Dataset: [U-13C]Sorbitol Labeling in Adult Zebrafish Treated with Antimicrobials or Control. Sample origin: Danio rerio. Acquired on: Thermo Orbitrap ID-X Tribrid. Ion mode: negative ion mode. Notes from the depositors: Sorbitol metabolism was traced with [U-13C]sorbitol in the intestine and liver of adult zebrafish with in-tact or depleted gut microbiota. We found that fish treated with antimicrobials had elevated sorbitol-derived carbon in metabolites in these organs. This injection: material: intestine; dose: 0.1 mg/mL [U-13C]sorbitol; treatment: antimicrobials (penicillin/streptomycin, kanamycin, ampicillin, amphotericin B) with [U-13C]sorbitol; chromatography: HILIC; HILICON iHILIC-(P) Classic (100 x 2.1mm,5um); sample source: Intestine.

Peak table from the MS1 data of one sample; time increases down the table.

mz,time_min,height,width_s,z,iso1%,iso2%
173.045,1.66,4.0e3,6,-,-,-
161.045,1.67,4.5e3,14,-,-,-
128.010,1.67,4.3e3,10,-,-,-
89.024,1.68,9.7e4,11,-,-,-
155.005,1.70,4.0e3,8,-,-,-
116.929,1.72,4.0e3,4,-,-,-
173.424,1.73,4.9e3,6,-,-,-
112.986,1.73,1.5e5,2,-,-,-
175.061,1.73,1.3e4,15,-,-,-
89.025,1.74,8.0e4,3,-,-,-
131.071,1.75,1.9e4,19,-,-,-
205.035,1.77,3.9e3,8,-,-,-
117.056,1.80,1.3e4,11,-,-,-
115.077,1.83,4.2e3,3,-,-,-
180.033,1.85,7.4e3,4,-,-,-
221.154,1.85,4.4e3,2,-,-,-
445.368,1.86,4.8e3,3,-,-,-
394.226,1.86,4.7e3,2,-,-,-
465.321,1.86,4.1e3,5,-,-,-
447.311,1.87,1.2e4,3,1,20,-
272.096,1.87,7.5e3,3,-,-,-
582.377,1.87,7.3e3,8,1,30,-
482.316,1.87,6.0e3,2,-,-,-
494.326,1.87,5.5e3,4,-,-,-
517.301,1.87,5.1e3,3,-,-,-
493.245,1.87,5.0e3,3,-,-,-
626.346,1.87,4.9e3,3,-,-,-
454.284,1.87,4.7e3,5,-,-,-
866.585,1.87,4.6e3,7,-,-,-
462.298,1.87,4.3e3,3,-,-,-
517.311,1.87,4.0e3,7,-,-,-
554.346,1.88,6.8e4,7,1,25,7
356.171,1.88,2.5e4,23,1,23,-
532.326,1.88,2.2e4,4,-,-,-
396.087,1.88,1.8e4,8,1,32,-
301.217,1.88,1.4e4,7,1,32,-
531.264,1.88,1.3e4,5,-,-,-
580.362,1.88,1.0e4,4,1,37,-
578.346,1.88,8.8e3,5,-,-,-
506.325,1.88,8.3e3,4,-,-,-
309.170,1.88,7.1e3,5,-,-,-
534.184,1.88,6.2e3,2,-,-,-
444.188,1.88,5.3e3,5,-,-,-
213.186,1.88,4.4e3,10,-,-,-
484.237,1.88,4.3e3,3,-,-,-
123.902,1.89,7.5e3,8,-,-,-
134.894,1.89,6.9e3,16,-,-,-
162.023,1.89,4.0e3,6,-,-,-
865.578,1.92,1.0e4,10,-,-,-
258.000,1.92,9.4e3,8,-,-,-
612.334,1.92,6.0e3,6,-,-,-
146.966,1.92,5.3e3,3,-,-,-
141.019,1.93,1.3e4,4,-,-,-
113.061,1.93,1.1e4,9,-,-,-
269.249,1.93,5.0e3,6,-,-,-
119.042,1.93,4.0e3,6,-,-,-
143.991,1.94,7.4e3,5,-,-,-
116.035,1.94,6.8e3,5,-,-,-
87.003,1.94,5.9e3,4,-,-,-
838.560,1.94,5.9e3,9,-,-,-
369.068,1.94,4.3e3,3,-,-,-
94.981,1.95,5.9e4,5,-,-,-
304.122,1.95,9.1e3,3,-,-,-
174.956,1.95,8.7e3,12,-,-,-
111.020,1.95,8.4e3,6,-,-,-
141.020,1.95,7.9e3,11,-,-,-
379.235,1.95,7.5e3,8,-,-,-
404.210,1.95,6.8e3,4,-,-,-
80.975,1.95,6.7e3,3,-,-,-
251.013,1.95,1.6e4,3,-,-,-
76.970,1.95,1.2e4,5,-,-,-
190.054,1.95,7.9e3,4,-,-,-
135.030,1.95,7.7e3,3,-,-,-
87.009,1.95,7.6e3,3,-,-,-
109.040,1.95,4.5e3,5,-,-,-
197.081,1.95,4.5e3,4,-,-,-
302.172,1.95,4.4e3,8,-,-,-
329.152,1.95,4.1e3,7,-,-,-
270.101,1.96,3.7e4,22,-,-,-
173.423,1.96,2.0e4,4,-,-,-
135.945,1.96,1.7e4,12,-,-,-
274.111,1.96,1.3e4,11,-,-,-
816.575,1.96,1.0e4,12,1,64,-
99.009,1.96,7.3e3,4,-,-,-
260.082,1.96,6.9e3,5,-,-,-
319.141,1.96,5.4e3,7,-,-,-
291.110,1.97,1.5e4,12,-,-,-
192.066,1.97,1.1e4,14,-,-,-
335.087,1.97,9.8e3,13,-,-,-
185.118,1.97,8.5e3,8,-,-,-
161.082,1.97,8.4e3,7,-,-,-
116.072,1.97,8.3e3,7,-,-,-
172.958,1.97,7.8e3,5,-,-,-
328.159,1.97,7.8e3,15,-,-,-
372.185,1.97,7.6e3,20,-,-,-
376.216,1.97,6.4e3,3,-,-,-
102.056,1.97,5.5e3,16,-,-,-
147.946,1.97,5.0e3,6,-,-,-
473.276,1.97,4.6e3,5,-,-,-
531.275,1.98,1.2e5,6,-,-,-
